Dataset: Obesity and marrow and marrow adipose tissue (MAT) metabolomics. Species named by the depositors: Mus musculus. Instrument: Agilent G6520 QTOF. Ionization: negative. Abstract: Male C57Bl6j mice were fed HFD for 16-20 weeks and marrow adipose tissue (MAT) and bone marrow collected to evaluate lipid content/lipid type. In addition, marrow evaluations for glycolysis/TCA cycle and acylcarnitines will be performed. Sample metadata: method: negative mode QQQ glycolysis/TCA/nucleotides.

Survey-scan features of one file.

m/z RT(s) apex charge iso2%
261.1 193 2.9e2 - -
469.0 194 9.2e2 1 -
89.0 194 6.5e2 - -
519.3 196 2.7e2 - -
489.3 197 3.5e2 - -
403.2 198 8.7e2 - -
312.0 199 4.1e2 - -
134.9 200 3.5e2 - -
501.3 200 3.5e2 - -
477.2 203 5.9e2 - -
347.1 205 5.7e2 - -
489.3 205 3.2e2 - -
421.2 207 4.2e2 - -
153.0 208 4.1e2 - -
447.2 209 3.9e2 - -
419.2 212 5.3e2 - -
269.2 212 4.5e2 - -
311.2 212 3.9e2 - -
293.2 213 8.3e2 - -
345.1 213 5.2e2 - -
493.2 213 3.6e2 - -
551.3 213 3.5e2 - -
303.2 213 2.8e2 - -
194.9 216 3.6e2 - -
445.2 216 3.5e2 - -
261.1 217 4.2e2 - -
250.0 218 3.3e2 - -
359.2 219 2.9e2 - -
154.9 219 2.7e2 - -
415.2 229 2.9e2 - -
329.1 229 2.7e2 - -
268.9 231 4.1e2 - -
403.2 232 3.4e2 - -
171.1 233 4.4e2 - -
585.3 237 4.1e2 - -
421.2 239 4.4e2 - -
325.2 239 3.4e2 - -
157.1 243 6.6e2 - -
377.1 244 7.0e2 - -
980.0 244 3.7e2 - -
345.1 244 3.2e2 - -
331.1 245 3.3e2 - -
325.2 246 3.4e2 - -
379.1 247 3.7e2 - -
277.1 248 6.1e2 - -
221.1 249 4.5e2 - -
303.2 250 6.1e2 - -
273.1 251 5.4e2 - -
330.9 251 5.2e2 - -
116.1 252 9.5e2 - -
112.1 252 5.3e2 - -
421.2 253 4.1e2 - -
154.9 254 4.6e2 - -
257.9 254 2.5e2 - -
130.1 255 5.0e2 - -
285.2 255 2.6e2 - -
273.1 256 5.2e2 - -
171.1 256 4.8e2 - -
209.1 257 3.0e2 - -
269.2 258 6.3e2 - -
274.0 258 5.3e2 - -
241.2 258 4.9e2 - -
248.0 259 5.1e2 - -
359.2 259 3.5e2 - -
345.1 260 3.7e2 - -
311.9 260 2.6e2 - -
143.1 261 8.9e2 - -
111.0 261 5.1e2 - -
176.0 261 2.8e2 - -
257.2 261 2.7e2 - -
227.2 262 7.2e2 - -
336.9 262 4.6e2 - -
169.0 262 4.1e2 - -
233.9 263 9.7e2 - -
329.1 263 4.1e2 - -
134.9 263 4.1e2 - -
171.1 264 4.7e2 - -
241.2 265 5.7e2 - -
130.1 265 5.5e2 - -
217.1 266 8.0e2 - -
287.9 266 6.4e2 - -
194.9 266 6.0e2 - -
503.3 268 3.2e2 - -
268.9 269 4.8e2 - -
331.1 269 3.4e2 - -
250.0 269 3.3e2 - -
325.2 270 3.7e2 - -
162.8 271 6.6e2 - -
160.8 271 5.2e2 - -
289.9 271 3.0e2 - -
229.1 272 4.9e2 - -
197.8 272 4.4e2 - -
489.3 274 4.2e2 - -
311.2 275 5.7e2 - -
980.0 278 4.5e2 - -
241.2 279 5.7e2 - -
336.9 279 5.4e2 - -
253.2 282 7.9e2 - -
325.0 282 7.7e2 - -
130.1 284 4.5e2 - -
487.3 287 4.7e2 - -
461.3 287 3.3e2 - -
489.3 289 2.6e2 - -
250.0 291 3.3e2 - -
366.9 292 5.1e2 - -
331.0 292 3.8e2 - -
339.0 293 3.7e2 - -
470.3 293 2.8e2 - -
248.0 294 4.8e2 - -
268.9 294 4.4e2 - -
327.0 294 2.4e2 - -
421.2 295 3.6e2 - -
245.1 295 2.9e2 - -
311.2 296 3.8e2 - -
303.2 296 3.4e2 - -
370.9 296 3.1e2 - -
112.1 297 6.0e2 - -
130.1 297 5.4e2 - -
585.3 297 3.5e2 - -
176.0 298 2.6e2 - -
215.1 300 4.7e2 - -
227.2 301 6.1e2 - -
154.9 301 4.5e2 - -
160.8 302 4.8e2 - -
171.1 302 3.7e2 - -
272.9 303 7.6e2 - -
268.9 309 4.3e2 - -
115.1 312 5.0e2 - -
154.9 313 3.4e2 - -
311.2 314 2.8e2 - -
112.1 319 4.2e2 - -
980.0 321 3.9e2 - -
242.2 322 6.7e2 - -
245.1 323 4.9e2 - -
329.1 325 3.6e2 - -
253.2 326 5.8e2 - -
330.9 327 3.8e2 - -
247.1 328 2.9e2 - -
112.1 329 5.3e2 - -
116.1 330 6.2e2 - -
325.2 333 3.5e2 - -
336.9 334 4.1e2 - -
194.9 335 5.1e2 - -
176.0 336 3.0e2 - -
332.9 345 6.2e2 - -
171.1 345 3.0e2 - -
248.0 347 2.8e2 - -
169.0 349 3.4e2 - -
269.2 351 4.4e2 - -
134.9 351 4.0e2 - -
112.1 352 3.7e2 - -
277.1 356 4.7e2 - -
366.9 356 4.1e2 - -
127.0 357 7.2e2 - -
197.8 357 3.7e2 - -
282.3 358 3.7e2 - -
129.1 360 7.3e2 - -
268.9 360 3.9e2 - -
329.1 360 3.3e2 - -
195.8 363 3.3e2 - -
241.2 363 3.0e2 - -
311.2 364 3.7e2 - -
282.3 369 3.6e2 - -
421.2 371 3.4e2 - -
980.0 372 3.7e2 - -
197.8 373 3.5e2 - -
269.2 376 3.1e2 - -
195.8 377 4.2e2 - -
164.8 377 3.1e2 - -
331.0 379 2.7e2 - -
329.1 381 4.4e2 - -
470.3 381 3.5e2 - -
339.0 382 5.2e2 - -
199.0 383 3.9e2 - -
585.3 385 5.5e2 - -
241.2 385 3.8e2 - -
289.9 385 2.5e2 - -
274.0 386 3.9e2 - -
261.1 388 6.8e2 - -
316.1 388 3.6e2 - -
621.3 391 3.9e2 - -
248.0 392 5.6e2 - -
274.1 394 6.0e2 - -
209.9 395 5.5e2 - -
282.3 397 3.2e2 - -
311.2 397 3.0e2 - -
345.1 399 6.9e2 - -
268.9 399 6.6e2 - -
234.9 400 8.3e2 - -
116.1 400 4.9e2 - -
339.0 400 4.5e2 - -
277.1 400 4.0e2 - -
366.9 401 5.7e2 - -
310.9 402 9.5e2 - -
325.2 403 3.2e2 - -
112.1 404 3.4e2 - -
257.9 404 3.1e2 - -
330.9 405 6.3e2 - -
197.8 406 4.4e2 - -
282.3 406 4.1e2 - -
